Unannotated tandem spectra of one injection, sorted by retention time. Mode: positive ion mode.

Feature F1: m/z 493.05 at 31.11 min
236.95:15 277.33:7 288.63:6 291.10:7 301.89:9 303.28:11 311.24:13 327.36:100 349.33:76 356.94:11 363.32:8 418.59:21 421.35:7 424.11:18 425.15:61 433.49:14 435.29:12 439.39:10 446.08:6 447.15:83 457.40:11 460.41:11 461.38:53 475.31:14 476.32:8 478.06:18 484.27:10 492.74:12

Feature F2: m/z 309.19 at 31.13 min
137.09:6 149.01:38 150.02:25 150.91:12 167.97:17 169.12:15 193.01:7 196.87:7 207.03:7 213.31:7 221.09:13 237.20:14 239.38:6 240.83:40 246.49:8 248.11:6 249.21:54 250.28:14 251.19:74 265.16:43 268.02:7 276.55:18 277.34:100 281.29:8 291.15:72 295.03:8 307.12:6 309.24:6

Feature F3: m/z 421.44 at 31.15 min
201.20:4 205.41:3 216.85:3 227.07:12 239.20:4 248.00:4 251.18:5 265.23:4 284.82:8 293.14:3 318.11:12 319.65:9 321.09:17 333.16:13 335.50:4 337.08:3 341.51:11 352.99:100 359.33:9 361.20:18 363.46:22 375.21:11 389.36:30 390.52:5 403.45:22 404.31:4 405.44:5 421.29:6

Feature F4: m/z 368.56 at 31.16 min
188.19:4 189.23:6 201.27:5 202.18:3 208.95:4 215.18:6 227.92:3 232.48:5 244.40:4 257.31:3 267.33:4 280.26:5 281.23:6 286.40:4 300.11:5 301.22:31 307.94:6 311.29:15 312.56:3 313.33:3 322.48:3 324.55:10 325.64:7 330.67:8 336.68:16 337.38:70 350.26:10 368.53:100

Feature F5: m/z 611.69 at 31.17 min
184.08:6 195.15:3 284.44:5 313.73:3 325.22:3 326.30:44 327.38:20 354.32:43 355.48:23 368.30:4 421.33:8 470.05:3 475.02:8 481.45:6 509.63:3 527.53:5 530.93:5 543.20:12 551.24:7 553.46:9 579.36:20 580.82:6 582.86:8 592.69:5 593.53:15 595.31:6 604.76:5 611.47:100

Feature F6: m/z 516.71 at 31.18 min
216.88:8 295.06:7 305.08:8 328.99:21 330.12:15 347.25:9 353.47:11 355.40:21 359.45:10 373.24:9 377.23:12 380.86:17 396.72:13 446.25:10 448.74:100 456.52:9 459.49:61 468.35:19 470.58:10 473.43:13 481.49:13 483.72:27 484.99:40 487.38:8 498.34:31 499.05:14 506.92:19 516.55:19

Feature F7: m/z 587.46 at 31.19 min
259.24:16 287.17:15 311.41:23 312.33:12 320.21:18 333.43:23 343.37:16 345.55:24 363.48:14 404.40:18 406.89:28 437.29:33 450.96:100 461.54:21 479.45:13 489.53:35 518.81:67 522.62:47 527.45:62 538.59:12 543.21:42 553.81:11 555.16:81 555.95:14 563.85:78 568.64:11 569.72:18 578.25:73

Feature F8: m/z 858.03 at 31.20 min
538.65:13 559.56:9 609.49:14 643.98:9 661.94:22 722.02:14 727.89:10 741.84:21 743.82:12 755.97:21 769.94:10 782.36:14 783.14:25 783.88:12 795.34:12 796.00:12 797.90:100 798.69:35 799.81:43 800.89:11 822.27:19 823.10:17 825.45:24 826.11:20 827.05:22 839.94:62 847.61:43 857.87:10

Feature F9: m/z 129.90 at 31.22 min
56.94:5 73.93:43 83.94:5 96.96:3 97.75:2 99.81:100 101.04:2 101.92:15 110.87:1 111.88:2 117.99:2 130.06:66

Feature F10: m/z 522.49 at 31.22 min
188.07:13 227.26:13 251.29:17 259.84:22 270.49:80 271.56:22 281.47:16 298.36:100 299.48:43 301.44:14 319.30:33 336.31:14 345.91:13 386.31:36 421.59:16 423.36:13 438.95:13 454.28:48 455.23:29 475.61:14 485.89:13 489.35:43 490.20:24 491.53:43 495.21:19 503.86:43 504.57:46 522.63:98

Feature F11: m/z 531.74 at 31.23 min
195.05:11 249.22:8 251.01:9 286.65:15 308.41:10 321.12:11 322.58:10 327.01:24 328.29:8 332.62:18 391.17:13 394.89:89 401.41:11 403.64:7 405.00:25 415.47:8 463.00:95 463.95:29 473.24:36 474.33:10 484.44:9 499.47:26 500.30:20 501.24:30 503.82:10 513.57:13 515.55:23 531.57:100

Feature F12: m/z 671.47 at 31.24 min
234.98:4 257.04:4 309.35:4 311.37:12 369.38:5 385.62:18 386.41:19 404.87:7 413.41:13 414.62:6 489.41:5 523.63:8 545.14:9 603.00:20 603.71:6 607.41:4 611.62:5 612.82:12 613.65:9 627.76:6 630.23:6 638.62:7 639.57:18 641.45:6 652.63:11 653.59:10 659.97:9 671.67:100

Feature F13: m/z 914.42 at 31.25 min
467.55:34 469.40:22 625.23:11 640.96:13 661.69:15 671.49:12 715.55:13 755.75:11 761.12:12 769.50:11 777.72:12 810.11:10 813.23:28 814.11:23 817.38:11 825.87:20 829.54:21 845.25:11 852.36:18 853.75:100 854.81:45 855.90:66 856.97:22 871.77:12 881.99:29 883.01:11 895.72:53 897.07:28

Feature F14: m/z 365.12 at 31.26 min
105.39:4 125.93:11 129.13:5 184.98:59 195.09:8 202.99:100 213.23:6 214.20:3 219.12:5 233.07:5 242.96:4 253.16:6 262.26:35 265.12:4 275.16:4 276.16:4 277.19:5 290.25:13 297.33:3 305.16:23 306.16:6 307.43:53 321.16:16 329.73:6 332.33:15 333.29:27 346.51:11 347.32:28

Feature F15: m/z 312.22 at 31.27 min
90.90:40 111.23:38 149.11:42 151.14:25 157.23:65 165.32:36 166.14:29 176.05:73 223.23:15 227.29:18 228.17:17 236.02:26 240.33:16 244.10:94 245.04:37 252.02:24 253.17:21 256.43:37 269.39:17 276.38:23 279.20:70 280.16:35 283.02:22 293.13:100 294.34:80 296.32:23 304.39:23 312.46:21

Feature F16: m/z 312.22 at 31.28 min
109.28:18 111.15:17 123.07:39 138.81:12 143.15:23 151.16:56 155.12:19 176.07:70 200.37:36 201.23:13 224.15:93 227.04:66 230.39:14 237.17:12 244.00:100 249.26:12 255.11:15 267.82:13 270.24:45 276.47:18 279.19:49 280.19:26 283.21:24 294.04:54 294.79:19 305.23:94 307.20:46 312.30:93

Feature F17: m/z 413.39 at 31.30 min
128.93:3 143.07:4 170.93:16 188.89:16 209.06:2 227.34:3 245.32:2 253.11:2 279.23:2 295.92:2 301.15:100 302.21:8 309.25:3 311.49:8 312.39:6 325.09:3 329.25:9 340.29:4 341.47:3 342.72:2 345.20:17 353.21:7 354.40:2 380.62:9 381.39:22 395.23:5 396.44:9 404.85:2

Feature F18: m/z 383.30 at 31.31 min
156.79:13 161.21:10 196.88:15 225.13:11 247.16:13 253.22:11 269.17:8 279.81:11 283.40:39 293.11:18 295.30:9 301.19:12 309.37:26 315.08:54 318.80:11 320.18:9 321.41:9 323.15:22 325.15:34 327.02:10 336.38:7 338.37:10 350.76:34 351.41:69 362.44:17 364.31:8 365.31:100 366.41:8

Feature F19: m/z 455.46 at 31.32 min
171.03:7 207.03:4 225.14:6 245.75:4 260.85:4 281.21:9 283.36:5 314.33:4 315.24:36 319.53:6 325.27:7 329.32:100 330.19:6 343.02:10 369.85:4 380.33:9 386.99:47 391.61:4 393.05:8 395.36:6 397.26:10 419.38:9 422.34:6 423.48:40 425.43:5 437.57:12 446.38:10 455.47:5

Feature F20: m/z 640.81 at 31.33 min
283.44:44 295.17:29 311.36:21 385.19:13 387.29:49 388.35:44 404.60:13 405.56:20 407.39:15 423.47:17 437.14:20 439.41:14 441.58:15 504.63:15 545.64:28 552.19:21 553.54:15 556.20:11 562.62:12 572.93:45 581.00:12 583.63:13 597.15:13 608.49:49 609.60:30 622.67:84 633.52:18 640.61:100

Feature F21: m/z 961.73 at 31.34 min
404.96:3 519.46:9 521.47:8 656.90:1 681.46:100 682.46:24 683.52:82 684.56:22 689.67:2 740.70:1 768.33:1 787.97:1 799.74:9 800.73:3 833.67:2 836.02:1 887.52:1 892.97:2 902.08:1 904.10:2 905.52:3 927.18:1 942.58:4 943.80:2

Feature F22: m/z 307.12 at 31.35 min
98.95:2 140.81:11 148.94:100 166.86:23 248.96:2 275.09:4 288.33:2 289.10:4

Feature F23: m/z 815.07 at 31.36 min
433.58:2 471.42:1 555.43:1 602.09:1 640.94:1 642.65:3 682.84:2 690.51:1 712.96:2 726.51:1 729.58:2 742.87:1 754.81:14 755.96:1 756.95:4 757.84:3 759.04:1 768.83:2 777.26:1 779.55:1 782.71:3 783.81:2 793.97:1 796.87:4 797.75:2 798.79:1 805.15:2 814.87:100

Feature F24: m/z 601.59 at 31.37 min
178.95:65 192.80:9 194.95:36 203.16:7 248.97:42 262.85:24 276.01:7 297.13:8 309.24:9 313.49:9 325.25:7 329.29:6 417.05:20 425.44:21 431.54:9 459.74:12 465.11:100 469.48:8 475.00:8 533.09:39 541.46:22 543.56:15 554.92:15 555.98:9 569.28:13 571.70:12 583.65:21 601.71:19

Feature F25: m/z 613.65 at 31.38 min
239.37:1 255.40:3 281.26:1 297.33:1 311.38:2 312.52:1 314.16:2 335.48:1 361.23:1 467.97:2 470.67:2 477.34:1 497.33:1 520.84:2 544.97:2 546.71:4 551.67:2 553.36:2 555.71:5 575.71:2 581.40:11 583.81:3 594.69:1 595.63:2 596.97:5 598.85:3 604.51:3 613.43:100

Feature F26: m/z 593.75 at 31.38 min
250.80:7 263.14:8 265.20:30 270.67:18 303.56:8 309.31:20 310.25:7 365.19:8 391.32:7 392.31:14 421.40:11 432.64:16 455.40:9 457.31:19 465.31:10 505.36:13 523.37:11 525.24:8 530.47:9 547.11:30 557.28:19 561.61:20 562.32:24 564.07:14 571.98:7 576.23:13 586.15:16 593.62:100

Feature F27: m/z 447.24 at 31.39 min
140.49:38 141.09:88 149.01:66 166.91:7 195.00:6 232.29:4 279.25:15 288.01:43 288.76:96 307.03:100 310.95:12 321.14:4 325.60:4 343.37:5 363.21:70 378.38:18 379.07:56 383.39:5 387.64:6 389.41:13 402.53:6 410.76:7 415.34:10 418.02:5 429.18:32 430.65:18 431.35:6 447.46:7

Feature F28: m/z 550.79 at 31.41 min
243.03:8 279.34:17 287.37:10 296.42:12 298.42:100 299.47:20 320.27:11 336.00:14 341.26:10 393.51:12 395.47:9 410.18:10 411.30:9 413.84:8 462.26:8 463.43:12 477.28:10 482.28:29 483.15:29 488.44:9 491.37:13 505.18:11 515.55:8 518.77:30 519.41:31 532.48:33 541.84:22 550.72:92

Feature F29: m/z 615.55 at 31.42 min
176.92:4 178.93:55 179.95:7 192.94:3 194.99:18 263.12:18 279.11:36 280.22:3 280.96:3 292.82:10 361.50:2 363.29:62 364.28:10 369.59:6 410.95:5 479.07:10 516.42:2 529.30:2 531.51:100 532.52:13 546.92:19 547.59:3 553.49:2 555.67:3 569.36:2 583.57:11 597.64:3 615.42:7

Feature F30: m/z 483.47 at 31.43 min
170.98:15 189.04:8 233.21:7 279.55:22 287.00:8 293.44:7 295.19:6 303.16:8 327.57:6 329.28:100 330.36:6 343.30:60 367.15:8 395.55:25 415.13:35 423.28:37 424.20:8 425.51:9 438.90:9 446.05:6 448.39:7 450.54:18 451.45:28 453.22:12 465.27:20 473.36:9 474.61:12 483.45:16

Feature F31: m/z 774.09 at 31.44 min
327.51:14 451.60:8 495.73:12 517.88:8 567.99:11 637.12:9 638.56:14 671.61:12 673.39:11 683.99:8 684.81:12 685.76:14 689.67:8 699.74:25 705.03:10 713.83:100 715.64:19 723.03:11 733.25:22 737.64:11 740.06:12 741.67:60 743.81:14 747.22:14 755.78:95 757.15:19 758.58:10 773.91:36

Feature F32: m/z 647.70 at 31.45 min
269.52:10 278.63:25 279.34:12 294.70:14 335.52:20 361.32:18 365.81:20 389.54:11 412.38:9 453.18:23 473.60:11 511.05:23 544.77:14 578.88:30 584.61:10 587.73:22 588.63:25 590.49:13 599.36:31 611.60:12 615.34:47 616.96:17 617.58:10 628.89:37 629.69:30 630.85:35 638.57:10 647.69:100

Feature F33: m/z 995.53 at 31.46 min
627.33:13 825.58:9 827.52:16 829.54:10 854.81:12 858.79:17 866.71:11 892.11:11 907.41:11 908.32:12 910.41:13 918.00:12 921.81:13 933.25:13 934.42:21 935.26:35 936.01:33 937.02:38 937.96:100 950.94:13 954.91:20 959.30:27 964.01:9 971.76:17 977.14:53 978.02:53 978.91:14 985.84:12

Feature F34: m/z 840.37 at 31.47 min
569.77:4 583.38:25 584.41:8 699.74:4 703.36:8 704.07:5 709.80:5 739.78:4 741.87:5 752.95:10 753.87:8 756.81:5 760.60:4 762.14:7 771.73:5 779.88:18 780.98:23 781.90:100 782.95:33 793.56:8 804.49:8 807.55:5 814.62:5 820.29:5 821.84:36 822.99:11 828.21:6 829.25:5

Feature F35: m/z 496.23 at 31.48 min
270.42:26 271.40:12 285.23:12 309.46:18 324.29:15 327.21:23 337.24:24 365.55:26 425.45:19 427.22:60 428.11:26 432.33:16 433.50:13 435.49:12 437.37:34 438.49:13 440.59:14 443.69:17 449.30:18 450.09:28 452.36:11 459.30:16 463.17:59 463.88:100 467.64:14 478.29:33 479.59:20 496.17:22

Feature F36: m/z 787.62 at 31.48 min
503.67:10 559.40:11 587.77:14 597.35:10 650.97:19 671.08:12 682.04:11 696.44:12 699.34:10 700.39:15 712.89:19 713.80:16 714.68:11 718.87:31 719.75:11 725.98:13 726.83:100 727.85:48 728.83:21 729.79:17 741.63:19 750.01:10 754.82:14 755.92:27 768.82:44 769.97:39 771.86:10 787.66:46

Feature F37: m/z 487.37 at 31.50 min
188.05:12 301.51:11 306.37:14 330.19:19 341.14:17 346.18:15 351.02:25 355.48:31 357.22:13 366.69:12 369.34:10 370.26:16 385.53:13 399.17:9 403.98:20 413.18:50 418.86:64 429.49:23 441.21:18 443.41:14 445.48:22 454.42:9 455.32:100 468.64:31 469.53:11 471.33:21 475.76:28 487.54:49

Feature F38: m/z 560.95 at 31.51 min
179.04:30 208.76:19 209.42:21 293.15:18 317.58:16 321.08:19 348.79:33 405.41:19 415.17:14 425.20:18 458.74:13 460.50:18 470.16:39 479.38:15 490.15:17 492.07:24 493.15:64 497.38:19 498.46:34 500.40:21 501.52:20 503.30:19 529.24:78 542.54:100 543.83:44 544.51:21 551.59:90 560.58:72

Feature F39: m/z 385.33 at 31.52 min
136.97:5 201.13:9 213.09:6 216.07:8 253.18:5 255.04:6 268.37:6 269.19:20 272.95:5 281.25:9 300.89:5 305.40:6 310.89:12 313.28:7 317.12:35 324.06:50 325.19:7 327.36:5 330.44:11 340.08:6 349.34:11 352.09:9 353.29:100 366.41:4 367.35:15 368.51:4 369.51:6 385.41:8

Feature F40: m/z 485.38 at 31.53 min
227.73:9 247.34:10 298.25:13 313.37:13 327.27:10 329.26:100 330.16:46 343.41:21 344.15:12 345.23:18 353.48:10 373.44:17 375.62:28 399.56:8 410.45:22 417.25:34 421.48:12 424.51:14 425.67:16 427.45:25 439.17:15 443.38:11 452.47:42 453.36:84 466.25:15 467.54:23 468.19:16 485.59:13

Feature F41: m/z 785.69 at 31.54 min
447.42:5 529.41:6 532.11:12 532.84:5 533.45:4 603.63:5 627.84:9 648.98:12 649.86:6 672.04:8 683.66:12 685.77:7 697.77:6 700.73:6 701.88:8 711.86:13 713.23:10 716.88:10 724.90:8 725.88:100 726.83:31 727.82:38 739.87:5 753.66:17 764.87:4 767.08:17 767.84:39 785.68:24

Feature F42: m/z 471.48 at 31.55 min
135.04:1 170.97:9 171.98:3 189.09:2 219.11:3 329.21:54 330.18:100 331.24:16 387.36:1 403.34:1 405.02:3 439.48:4 457.54:1 471.55:3

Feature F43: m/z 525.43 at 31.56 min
161.92:3 235.20:3 282.15:4 295.47:3 312.36:4 331.43:4 342.29:3 343.20:5 366.01:3 371.30:3 408.61:3 422.06:2 423.49:2 448.33:3 451.30:5 457.12:23 463.12:9 465.48:3 467.03:7 486.22:3 490.79:4 492.70:9 493.47:11 495.17:4 507.72:18 509.02:3 517.20:9 525.52:100

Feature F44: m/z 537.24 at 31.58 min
276.16:1 281.24:44 282.21:18 299.23:9 303.78:2 313.12:1 336.95:2 369.31:4 400.31:1 461.26:1 469.34:100 477.55:2 483.90:1 491.21:3 492.20:2 503.09:4 504.28:5 505.46:4 518.92:7 519.99:3 528.97:2

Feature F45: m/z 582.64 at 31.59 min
205.38:16 208.97:12 209.99:22 241.31:45 297.29:30 309.64:20 352.61:54 359.72:20 378.98:22 410.56:19 422.82:28 437.33:16 441.62:13 446.92:91 500.91:16 514.81:100 523.38:36 524.35:13 525.30:15 525.95:15 536.16:12 549.76:41 550.73:56 551.63:16 553.66:24 563.42:21 564.57:14 573.39:19

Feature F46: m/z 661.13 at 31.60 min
214.06:8 336.61:3 376.36:8 400.60:10 406.48:8 448.77:5 456.97:4 501.06:4 508.06:3 520.46:4 524.98:5 543.53:3 572.77:3 576.49:5 583.13:4 592.71:13 596.79:5 611.53:12 625.62:100 628.53:14 629.48:10 631.28:15 642.47:28 643.12:58 644.13:5 646.02:7 647.52:11 661.34:4

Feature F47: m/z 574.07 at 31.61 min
227.45:6 235.95:8 268.55:14 282.02:6 294.35:4 296.37:14 315.19:5 350.21:6 356.12:9 358.20:6 378.49:5 408.53:5 437.14:100 438.19:23 459.13:5 469.58:5 473.11:6 483.42:5 499.39:5 505.09:13 514.10:11 530.34:7 541.28:6 543.27:19 555.60:15 556.66:21 557.43:5 559.83:7

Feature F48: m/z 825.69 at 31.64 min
303.30:5 479.22:3 565.64:5 569.58:85 675.75:7 689.24:6 698.99:4 721.80:3 725.83:7 733.30:6 738.01:12 740.31:6 741.94:5 751.79:3 754.87:4 757.73:5 761.92:6 766.03:6 767.14:9 767.79:100 775.30:4 778.85:3 780.11:8 782.01:18 798.22:3 799.36:4 807.99:22 826.06:7

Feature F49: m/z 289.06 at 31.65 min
84.97:28 96.94:24 116.05:87 122.86:33 141.23:62 149.10:16 163.09:22 173.79:19 201.17:32 212.80:33 213.89:21 215.47:47 217.33:13 220.95:68 226.27:47 227.35:100 228.35:63 229.29:11 233.11:24 245.00:18 246.82:22 256.17:45 257.12:58 261.26:34 264.14:76 270.08:26 271.28:95 272.33:13

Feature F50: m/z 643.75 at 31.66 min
178.87:10 279.26:9 284.20:18 305.10:17 310.08:22 311.40:30 336.57:12 339.30:27 340.36:16 361.31:65 363.55:12 387.48:8 420.09:9 487.60:20 501.48:8 506.67:37 513.44:9 531.13:10 538.45:14 560.27:15 574.99:35 585.59:19 601.48:10 611.54:46 615.87:15 625.52:28 626.51:38 643.43:100

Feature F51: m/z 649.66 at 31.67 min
251.32:10 263.10:10 280.39:50 298.59:8 351.62:18 368.50:12 392.36:10 461.62:10 489.22:34 503.67:6 507.56:7 517.77:22 533.82:6 549.73:6 578.77:6 580.71:15 581.41:34 589.49:12 592.72:6 593.57:7 612.54:7 616.84:19 617.65:9 618.59:6 630.60:66 631.60:28 634.76:7 649.59:100

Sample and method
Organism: Actaea racemosa
Acquired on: LTQ XL
Material: commercial supplement
Study: Analysis of botanicals and botanical supplements by LC-MS/MS-based molecular networking: approaches for annotating plant metabolites and authentication
